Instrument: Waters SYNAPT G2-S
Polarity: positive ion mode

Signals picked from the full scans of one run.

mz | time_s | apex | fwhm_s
250.9656 | 84 | 1.3e3 | 6
476.8375 | 84 | 1.2e3 | 8
348.8602 | 85 | 2.5e3 | 11
384.8569 | 85 | 1.4e3 | 12
168.9575 | 85 | 1.4e3 | 11
310.2101 | 85 | 1.4e3 | 7
272.8785 | 85 | 1.2e3 | 28
264.8719 | 85 | 1.1e3 | 10
272.9465 | 87 | 1.9e3 | 42
261.0206 | 87 | 1.5e3 | 15
366.8898 | 87 | 1.4e3 | 32
178.1316 | 87 | 1.4e3 | 16
667.6053 | 88 | 1.8e3 | 66
546.7985 | 88 | 1.8e3 | 47
522.8365 | 88 | 1.7e3 | 34
678.7935 | 88 | 1.5e3 | 25
558.8310 | 88 | 1.4e3 | 6
452.8443 | 88 | 1.3e3 | 6
149.0027 | 88 | 1.1e3 | 9
238.8853 | 89 | 1.5e3 | 13
200.2011 | 89 | 1.5e3 | 23
246.9048 | 89 | 1.3e3 | 15
345.8779 | 89 | 1.3e3 | 23
304.9993 | 89 | 1.0e3 | 14
175.1315 | 90 | 1.4e3 | 13
339.1970 | 90 | 1.3e3 | 10
471.2859 | 90 | 1.1e3 | 10
449.3697 | 91 | 1.5e3 | 4
229.8941 | 91 | 1.5e3 | 39
302.8547 | 91 | 1.3e3 | 11
408.8729 | 92 | 1.7e3 | 8
385.1755 | 93 | 1.8e3 | 19
226.9345 | 93 | 1.6e3 | 14
150.9476 | 93 | 1.3e3 | 26
183.9118 | 93 | 1.2e3 | 8
413.2306 | 94 | 1.5e3 | 12
270.9779 | 94 | 1.5e3 | 27
367.1104 | 94 | 1.4e3 | 7
378.8585 | 94 | 1.4e3 | 18
300.9473 | 94 | 1.4e3 | 28
